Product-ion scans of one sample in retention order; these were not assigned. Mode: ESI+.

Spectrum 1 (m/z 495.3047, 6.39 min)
Ion m/z,relative abundance
495.304,1.00
493.373,0.03
493.330,0.04
492.342,0.01
463.272,0.01
452.313,0.01
373.228,0.02
357.222,0.02
356.215,0.08
355.217,0.28
187.128,0.02
164.009,0.02
142.058,0.02
127.010,0.02
109.071,0.01
95.050,0.02
81.033,0.02

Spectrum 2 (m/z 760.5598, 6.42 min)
Ion m/z,relative abundance
580.492,0.28
546.486,0.42
528.475,0.31
501.314,0.45
483.304,0.94
465.295,0.26
429.365,0.75
411.357,1.00
292.249,0.29
290.234,0.53
275.222,0.67
274.239,0.59
272.242,0.75
257.210,0.51
245.209,0.27
184.051,0.40
138.064,0.98
126.062,0.27

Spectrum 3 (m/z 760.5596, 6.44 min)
Ion m/z,relative abundance
708.543,0.16
546.486,0.36
528.476,0.20
502.319,0.19
501.316,0.46
484.312,0.34
483.306,1.00
465.294,0.28
455.314,0.19
437.297,0.22
292.249,0.25
290.231,0.19
275.223,0.49
274.238,0.56
272.244,0.26
257.210,0.32
245.208,0.16
138.062,0.16

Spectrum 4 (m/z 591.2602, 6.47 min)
Ion m/z,relative abundance
591.258,1.00
589.426,0.11
588.433,0.03
572.445,0.03
547.257,0.02
534.260,0.06
533.253,0.16
532.240,0.05
531.235,0.07
505.211,0.03
487.242,0.02
461.230,0.03
350.107,0.03
262.057,0.04
178.034,0.08
177.031,0.44
170.058,0.03
145.001,0.05

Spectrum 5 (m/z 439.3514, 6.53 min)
Ion m/z,relative abundance
439.350,0.44
437.322,0.54
437.186,0.71
436.315,0.90
233.174,1.00
219.156,0.35
217.177,0.33
215.160,0.37
201.144,0.31
189.142,0.34
175.127,0.35
161.108,0.33
137.103,0.33
135.089,0.35
133.074,0.54
123.087,0.45
109.070,0.36
95.051,0.50

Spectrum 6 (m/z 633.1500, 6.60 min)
Ion m/z,relative abundance
633.150,1.00
631.448,0.06
630.276,0.04
361.018,0.04
359.016,0.04
358.059,0.06
357.057,0.18
356.058,0.09
355.060,0.07
324.351,0.04
301.048,0.06
300.051,0.04
299.049,0.06
286.994,0.05
285.998,0.06
268.982,0.03
225.038,0.06
223.046,0.07

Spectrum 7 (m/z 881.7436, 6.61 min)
Ion m/z,relative abundance
808.330,0.03
807.325,0.05
768.298,0.02
767.293,0.08
689.241,0.03
649.213,0.03
451.314,0.03
443.373,0.05
442.370,0.36
441.368,1.00
119.055,0.07

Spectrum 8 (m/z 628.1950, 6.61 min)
Ion m/z,relative abundance
372.093,0.08
371.091,0.24
359.020,0.29
357.056,0.19
356.060,0.35
355.059,1.00
301.045,0.12
300.050,0.13
299.048,0.52
285.995,0.12
284.994,0.35
281.037,0.11
266.986,0.07
225.024,0.18
224.046,0.09
223.045,0.36
167.030,0.11
73.009,0.09

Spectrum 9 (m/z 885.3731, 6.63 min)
Ion m/z,relative abundance
885.372,1.00
808.329,0.21
807.326,0.37
769.297,0.07
768.296,0.28
767.292,0.59
729.280,0.07
690.243,0.11
689.242,0.28
650.216,0.09
649.211,0.23
495.130,0.07
455.096,0.06
443.373,0.06
442.371,0.42
441.367,0.92
377.045,0.06
119.055,0.60

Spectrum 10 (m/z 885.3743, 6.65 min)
Ion m/z,relative abundance
885.373,1.00
808.328,0.19
807.324,0.42
768.296,0.23
767.292,0.52
690.246,0.11
689.244,0.25
650.219,0.09
649.211,0.22
571.161,0.08
495.129,0.08
455.098,0.09
442.370,0.39
441.367,0.75
377.047,0.08
120.058,0.08
119.055,0.56
91.019,0.08

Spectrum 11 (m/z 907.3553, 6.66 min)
Ion m/z,relative abundance
907.354,1.00
905.658,0.02
905.613,0.03
905.570,0.02
904.689,0.02
904.638,0.02
904.599,0.02
904.557,0.02
903.638,0.02
903.558,0.02
768.301,0.01
575.256,0.01
479.341,0.01
473.358,0.04
469.358,0.01
457.325,0.01
453.330,0.01
441.364,0.01

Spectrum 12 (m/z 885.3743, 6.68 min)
Ion m/z,relative abundance
885.376,1.00
808.324,0.24
807.324,0.40
768.299,0.21
767.290,0.53
690.249,0.16
689.246,0.34
650.216,0.16
649.214,0.31
576.272,0.17
575.263,0.35
571.163,0.19
515.241,0.16
439.351,0.27
437.186,0.13
259.152,0.24
219.081,0.20
119.055,0.97

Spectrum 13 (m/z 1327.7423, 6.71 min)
Ion m/z,relative abundance
1327.743,1.00
1296.751,0.22
1295.752,0.45
1294.747,0.49
1263.749,0.14
1262.750,0.29
1261.750,0.22
1229.749,0.11
1228.745,0.09
1058.598,0.11
986.537,0.08
952.529,0.08
853.434,0.10
820.441,0.10
781.384,0.11
748.387,0.08
260.156,0.11
259.153,0.32

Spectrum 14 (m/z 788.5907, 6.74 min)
Ion m/z,relative abundance
608.522,0.18
590.513,0.17
574.514,0.14
308.243,0.15
300.275,0.37
291.221,0.14
290.235,0.21
282.268,0.14
278.236,0.13
275.224,0.13
274.239,0.14
273.207,0.20
185.056,0.12
184.051,1.00
156.075,0.13
145.075,0.16
138.064,0.35
126.061,0.15

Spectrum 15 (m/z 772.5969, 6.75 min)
Ion m/z,relative abundance
593.536,0.15
592.528,0.36
575.522,0.23
574.518,0.47
556.510,0.13
301.279,0.15
300.277,1.00
292.252,0.52
282.265,0.11
280.250,0.13
276.226,0.19
275.223,0.57
274.238,0.31
257.210,0.28
247.224,0.17
245.208,0.13
184.052,0.11
155.117,0.12

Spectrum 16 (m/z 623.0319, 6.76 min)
Ion m/z,relative abundance
623.031,1.00
558.015,0.30
541.006,0.09
540.004,0.91
477.985,0.36
475.989,0.20
457.979,0.05
455.981,0.16
415.966,0.12
413.969,0.13
393.963,0.19
353.945,0.05
351.949,0.09
331.943,0.12
329.948,0.05
290.914,0.04
289.929,0.07
287.933,0.04

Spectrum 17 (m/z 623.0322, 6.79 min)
Ion m/z,relative abundance
623.032,1.00
558.015,0.25
541.007,0.09
540.004,0.87
477.985,0.30
475.989,0.17
457.978,0.06
455.982,0.15
415.965,0.10
413.970,0.09
393.962,0.17
351.950,0.07
331.943,0.09
289.930,0.04

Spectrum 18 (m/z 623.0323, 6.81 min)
Ion m/z,relative abundance
623.031,1.00
558.015,0.30
541.008,0.09
540.003,0.86
477.984,0.30
475.990,0.19
457.975,0.05
455.983,0.16
415.965,0.11
413.970,0.12
393.964,0.18
353.946,0.04
351.950,0.06
331.942,0.10
289.930,0.05
269.923,0.04

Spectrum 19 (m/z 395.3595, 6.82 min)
Ion m/z,relative abundance
395.359,0.71
213.143,0.18
199.129,0.27
173.108,0.32
161.107,0.22
159.091,0.97
157.075,0.22
147.090,0.44
145.074,1.00
135.089,0.18
133.073,0.41
131.057,0.34
117.039,0.18
109.070,0.20
107.053,0.17
105.037,0.32
95.052,0.27
81.033,0.24

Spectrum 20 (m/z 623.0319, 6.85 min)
Ion m/z,relative abundance
623.031,1.00
558.013,0.26
541.007,0.09
540.003,0.79
477.985,0.31
475.988,0.17
457.979,0.04
455.981,0.16
415.965,0.09
413.970,0.12
393.963,0.16
351.949,0.07
331.944,0.08
290.913,0.03
289.929,0.05

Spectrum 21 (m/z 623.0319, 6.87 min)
Ion m/z,relative abundance
623.032,1.00
558.015,0.25
541.005,0.09
540.004,0.81
477.985,0.29
475.989,0.15
457.978,0.05
455.982,0.13
415.967,0.11
413.970,0.09
393.963,0.16
353.945,0.04
351.950,0.06
331.943,0.09
289.930,0.04
287.933,0.04

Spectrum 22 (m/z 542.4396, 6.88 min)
Ion m/z,relative abundance
542.441,0.91
540.533,0.50
540.464,0.20
525.429,0.19
524.429,0.29
311.281,0.32
284.281,0.22
283.252,0.16
256.248,0.24
249.168,0.24
176.069,0.49
159.059,0.14
158.055,1.00
156.074,0.14
141.027,0.16
140.043,0.69
128.043,0.12
97.032,0.13

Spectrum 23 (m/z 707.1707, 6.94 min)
Ion m/z,relative abundance
707.170,1.00
705.502,0.04
431.082,0.07
373.089,0.06
361.018,0.04
360.018,0.06
359.017,0.05
358.058,0.07
357.059,0.19
356.061,0.08
355.059,0.13
301.046,0.07
300.046,0.05
299.049,0.07
284.996,0.04
225.042,0.04
224.046,0.05
223.045,0.05

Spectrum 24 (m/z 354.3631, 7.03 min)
Ion m/z,relative abundance
354.363,1.00
352.349,0.01
286.287,0.01
285.284,0.11
284.281,0.51
200.177,0.01
172.146,0.01
158.129,0.03
103.061,0.01
100.042,0.02
88.075,0.02
88.041,0.03

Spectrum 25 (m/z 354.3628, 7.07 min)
Ion m/z,relative abundance
354.363,1.00
286.292,0.01
285.283,0.07
284.281,0.38
158.128,0.01
116.077,0.02
102.059,0.03
71.047,0.01

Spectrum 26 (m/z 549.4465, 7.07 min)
Ion m/z,relative abundance
549.447,1.00
547.434,0.11
547.361,0.03
546.471,0.02
546.418,0.08
517.342,0.02
489.342,0.02
449.289,0.02
382.975,0.02
294.203,0.04
293.194,0.29
293.158,0.02
151.049,0.02
148.994,0.01
133.074,0.02
124.057,0.02
85.066,0.02

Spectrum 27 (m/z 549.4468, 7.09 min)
Ion m/z,relative abundance
549.446,1.00
547.504,0.02
547.427,0.10
547.362,0.07
547.231,0.01
546.430,0.07
517.364,0.01
294.199,0.04
293.194,0.28
211.068,0.01
135.050,0.01
133.071,0.01
123.007,0.01
95.052,0.01
81.035,0.02

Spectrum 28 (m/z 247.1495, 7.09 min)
Ion m/z,relative abundance
165.089,0.07
148.059,0.20
125.061,0.12
124.057,1.00
107.027,0.08
83.024,0.05

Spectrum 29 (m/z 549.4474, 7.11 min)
Ion m/z,relative abundance
549.447,1.00
547.430,0.27
546.416,0.07
493.999,0.03
402.356,0.02
294.198,0.07
293.195,0.24
281.050,0.03
274.240,0.02
219.084,0.02
209.059,0.02
165.067,0.03
159.092,0.04
135.093,0.02

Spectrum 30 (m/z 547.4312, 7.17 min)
Ion m/z,relative abundance
547.431,1.00
545.453,0.05
545.414,0.11
545.379,0.04
545.337,0.02
544.494,0.02
494.010,0.02
401.369,0.02
291.181,0.01
291.141,0.02
281.047,0.03
219.120,0.02
205.104,0.01
191.087,0.02
165.062,0.01
159.088,0.01

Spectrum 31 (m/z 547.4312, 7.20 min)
Ion m/z,relative abundance
547.432,1.00
545.402,0.08
544.427,0.03
528.405,0.02
494.000,0.03
419.222,0.02
363.154,0.02
293.192,0.03
291.185,0.03
281.049,0.03
149.069,0.02
119.057,0.03
109.068,0.03
95.051,0.02

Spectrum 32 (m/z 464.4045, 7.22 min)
Ion m/z,relative abundance
464.403,1.00
447.394,0.06
446.395,0.30
437.412,0.17
436.406,0.51
418.395,0.06
299.050,0.04
292.287,0.04
254.158,0.17
236.149,0.07
226.161,0.18
208.153,0.05
154.099,0.05
149.105,0.05
111.047,0.05
109.070,0.07
97.067,0.07
95.052,0.06

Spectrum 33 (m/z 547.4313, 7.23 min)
Ion m/z,relative abundance
547.430,1.00
545.413,0.11
545.371,0.07
544.422,0.03
493.993,0.03
419.223,0.03
363.163,0.04
293.194,0.02
291.176,0.03
281.088,0.03
281.049,0.04
251.030,0.03
123.087,0.04
123.050,0.03
109.071,0.03
97.068,0.03

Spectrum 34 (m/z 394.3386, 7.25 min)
Ion m/z,relative abundance
394.339,1.00
335.168,0.01
324.253,0.01
323.247,0.04
322.245,0.02
237.090,0.01
223.073,0.01
173.108,0.01
159.091,0.02
149.105,0.01
145.074,0.01
135.071,0.01
134.068,0.12
131.056,0.01
129.042,0.01
95.050,0.01
85.066,0.01
83.051,0.01

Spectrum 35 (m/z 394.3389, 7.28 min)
Ion m/z,relative abundance
394.339,1.00
324.250,0.01
323.251,0.04
322.241,0.03
199.125,0.01
185.109,0.01
173.108,0.02
159.090,0.03
147.093,0.01
145.072,0.01
135.071,0.02
134.068,0.14
133.072,0.02
131.057,0.01
123.089,0.01
109.069,0.02
95.051,0.02
81.033,0.02

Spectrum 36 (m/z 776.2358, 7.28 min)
Ion m/z,relative abundance
429.081,0.20
372.092,0.11
371.091,0.30
361.017,0.09
360.020,0.10
359.019,0.32
357.060,0.14
356.060,0.30
355.060,1.00
341.007,0.11
300.050,0.13
299.049,0.46
297.068,0.09
284.997,0.21
281.036,0.11
225.024,0.14
223.045,0.28
149.018,0.09

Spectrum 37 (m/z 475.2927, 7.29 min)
Ion m/z,relative abundance
473.395,0.10
473.343,0.08
472.483,0.04
472.407,0.04
431.324,0.05
419.230,0.04
365.169,0.05
364.165,0.18
363.161,0.77
325.110,0.04
308.099,0.15
307.096,0.90
269.043,0.03
252.033,0.17
251.029,1.00
181.064,0.04
109.070,0.04
102.944,0.04

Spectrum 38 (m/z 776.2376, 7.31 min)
Ion m/z,relative abundance
445.113,0.10
430.082,0.12
429.080,0.25
372.093,0.12
371.093,0.41
360.020,0.13
359.020,0.38
357.060,0.23
356.062,0.46
355.060,1.00
341.007,0.13
300.050,0.15
299.048,0.49
297.070,0.12
284.994,0.24
281.037,0.18
225.024,0.10
223.045,0.35

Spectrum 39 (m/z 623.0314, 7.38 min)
Ion m/z,relative abundance
623.031,1.00
621.449,0.07
558.015,0.33
541.006,0.12
540.004,0.95
477.984,0.37
475.988,0.20
457.979,0.06
455.982,0.21
415.965,0.13
413.969,0.15
393.962,0.19
353.945,0.06
351.949,0.08
331.942,0.11
311.935,0.04
289.929,0.06
287.933,0.05

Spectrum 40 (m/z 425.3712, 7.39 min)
Ion m/z,relative abundance
425.375,0.24
407.362,0.18
245.208,0.22
205.102,0.23
203.159,0.23
191.156,0.23
177.067,0.27
175.125,0.24
165.066,1.00
163.123,0.20
161.106,0.27
149.106,0.20
135.089,0.32
133.073,0.24
123.086,0.28
121.071,0.23
109.069,0.33
107.052,0.21

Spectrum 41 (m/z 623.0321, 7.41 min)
Ion m/z,relative abundance
623.031,1.00
621.449,0.11
620.707,0.06
558.015,0.29
541.007,0.10
540.003,0.98
477.984,0.32
475.990,0.21
457.979,0.05
455.982,0.19
415.966,0.13
413.970,0.14
393.962,0.23
351.951,0.08
331.943,0.13
329.947,0.05
289.928,0.07
269.923,0.05

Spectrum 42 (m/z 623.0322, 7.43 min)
Ion m/z,relative abundance
623.031,1.00
621.447,0.08
620.707,0.05
558.014,0.30
541.005,0.11
540.004,0.91
477.985,0.34
475.989,0.19
457.976,0.06
455.982,0.19
415.966,0.12
413.970,0.13
393.963,0.25
351.949,0.08
331.944,0.09
290.914,0.04
289.932,0.06
269.923,0.04

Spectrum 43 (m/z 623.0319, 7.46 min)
Ion m/z,relative abundance
623.032,1.00
621.450,0.11
620.706,0.06
558.015,0.26
541.006,0.09
540.004,0.87
477.985,0.36
475.989,0.18
457.977,0.06
455.983,0.17
415.966,0.10
413.971,0.13
393.963,0.19
353.945,0.05
351.949,0.09
331.941,0.10
290.913,0.04
289.931,0.06

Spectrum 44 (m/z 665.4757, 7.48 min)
Ion m/z,relative abundance
665.477,1.00
663.458,0.18
662.486,0.06
662.440,0.03
646.721,0.06
646.553,0.02
607.399,0.04
552.331,0.05
551.321,0.06
495.263,0.10
439.194,0.06
411.356,0.04
356.382,0.03
353.390,0.09
352.384,0.33
204.094,0.09
149.107,0.02
124.055,0.03

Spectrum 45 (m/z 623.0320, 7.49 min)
Ion m/z,relative abundance
623.032,1.00
621.452,0.04
620.707,0.05
558.016,0.27
541.006,0.10
540.004,0.83
478.985,0.04
477.986,0.33
475.989,0.18
457.980,0.05
455.981,0.16
415.966,0.12
413.970,0.11
393.963,0.17
353.945,0.04
351.950,0.08
331.942,0.09
289.930,0.06

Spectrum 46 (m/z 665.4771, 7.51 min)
Ion m/z,relative abundance
665.479,1.00
663.570,0.05
663.460,0.26
662.528,0.05
662.480,0.04
647.723,0.05
646.719,0.12
607.392,0.06
552.328,0.07
551.330,0.11
496.268,0.06
495.261,0.15
439.204,0.04
356.381,0.07
353.385,0.10
352.383,0.35
341.162,0.06
204.089,0.05

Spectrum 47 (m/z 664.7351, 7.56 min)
Ion m/z,relative abundance
664.733,1.00
662.527,0.05
662.353,0.03
661.582,0.04
661.497,0.10
647.728,0.04
646.726,0.05
551.326,0.08
496.269,0.04
495.261,0.08
439.321,0.03
439.199,0.03
356.380,0.06
353.390,0.07
352.383,0.25
211.075,0.02
209.062,0.02
137.103,0.02

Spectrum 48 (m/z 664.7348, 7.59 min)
Ion m/z,relative abundance
664.735,1.00
662.510,0.17
661.505,0.16
661.445,0.03
647.725,0.03
646.721,0.05
551.323,0.06
496.268,0.03
495.260,0.08
439.198,0.04
356.376,0.02
353.385,0.08
352.382,0.30
263.110,0.03
237.091,0.06
193.099,0.06
171.075,0.02
121.071,0.03

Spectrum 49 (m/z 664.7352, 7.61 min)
Ion m/z,relative abundance
664.734,1.00
662.519,0.20
662.456,0.04
661.500,0.13
646.737,0.05
551.334,0.04
496.259,0.03
495.271,0.05
395.172,0.04
356.378,0.04
353.388,0.07
352.384,0.31
349.230,0.04
338.371,0.03
251.109,0.03
237.090,0.05
193.098,0.14
121.073,0.03

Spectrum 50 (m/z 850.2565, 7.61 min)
Ion m/z,relative abundance
445.115,0.10
430.084,0.09
429.083,0.21
373.080,0.08
372.093,0.15
371.091,0.39
360.020,0.09
359.018,0.30
357.058,0.15
356.060,0.41
355.060,1.00
341.009,0.09
300.047,0.10
299.048,0.30
297.072,0.10
284.993,0.15
281.035,0.08
223.045,0.16

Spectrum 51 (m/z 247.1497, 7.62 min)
Ion m/z,relative abundance
189.093,0.03
165.089,0.11
149.067,0.03
148.061,0.22
125.061,0.06
124.057,1.00

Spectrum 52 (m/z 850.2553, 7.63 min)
Ion m/z,relative abundance
445.114,0.10
430.086,0.12
429.082,0.21
373.087,0.10
372.092,0.14
371.092,0.31
360.020,0.15
359.020,0.28
357.061,0.18
356.061,0.31
355.060,1.00
300.050,0.10
299.049,0.28
297.069,0.07
284.995,0.14
281.037,0.11
223.045,0.20
149.018,0.08

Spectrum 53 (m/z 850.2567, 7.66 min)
Ion m/z,relative abundance
445.116,0.13
430.083,0.08
429.083,0.32
373.078,0.08
372.091,0.14
371.091,0.40
361.017,0.08
360.018,0.13
359.018,0.41
357.056,0.20
356.061,0.39
355.060,1.00
341.008,0.11
300.049,0.13
299.049,0.30
284.997,0.13
225.025,0.09
223.044,0.24

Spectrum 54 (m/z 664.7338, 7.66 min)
Ion m/z,relative abundance
664.734,1.00
662.512,0.16
661.572,0.04
661.509,0.11
647.731,0.03
646.725,0.07
551.319,0.05
496.261,0.04
495.261,0.05
439.195,0.05
396.173,0.03
395.172,0.14
356.383,0.03
353.387,0.08
352.387,0.32
237.092,0.14
223.111,0.03
193.098,0.27

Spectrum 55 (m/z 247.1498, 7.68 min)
Ion m/z,relative abundance
189.091,0.04
165.087,0.11
149.066,0.03
148.060,0.31
125.060,0.09
124.057,1.00
107.029,0.04
83.024,0.04

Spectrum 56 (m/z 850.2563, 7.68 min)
Ion m/z,relative abundance
445.108,0.08
429.081,0.19
373.082,0.08
372.092,0.13
371.092,0.32
360.018,0.09
359.020,0.36
357.061,0.23
356.061,0.43
355.060,1.00
341.006,0.12
300.050,0.09
299.048,0.35
297.069,0.09
284.997,0.22
281.036,0.08
225.024,0.09
223.045,0.22

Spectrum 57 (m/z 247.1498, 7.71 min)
Ion m/z,relative abundance
165.089,0.12
148.060,0.20
124.057,1.00
107.028,0.05

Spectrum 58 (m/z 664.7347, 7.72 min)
Ion m/z,relative abundance
664.734,1.00
662.602,0.04
662.511,0.10
661.562,0.03
661.484,0.07
647.727,0.03
646.723,0.06
607.386,0.05
551.330,0.06
495.263,0.15
440.198,0.03
396.173,0.03
395.174,0.07
353.388,0.08
352.384,0.21
300.277,0.03
237.090,0.10
193.099,0.11

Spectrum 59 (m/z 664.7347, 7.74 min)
Ion m/z,relative abundance
664.734,1.00
662.576,0.05
662.494,0.04
661.536,0.05
661.488,0.06
647.727,0.02
646.726,0.03
629.377,0.03
607.385,0.03
552.333,0.02
551.327,0.09
495.260,0.08
439.197,0.05
356.376,0.03
353.387,0.05
352.382,0.21
137.070,0.02
71.049,0.02

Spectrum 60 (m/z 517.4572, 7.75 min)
Ion m/z,relative abundance
517.454,1.00
515.440,0.25
515.406,0.31
515.295,0.05
514.512,0.06
514.387,0.05
484.385,0.15
483.374,0.35
237.094,0.05
108.048,0.05

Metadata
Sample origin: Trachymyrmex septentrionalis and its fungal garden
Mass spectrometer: impact HD
This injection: extract: dichloromethane:methanol 2:1; latitude and longitude as deposited: 35.86 N, 78.76 W; material: fungus garden
Data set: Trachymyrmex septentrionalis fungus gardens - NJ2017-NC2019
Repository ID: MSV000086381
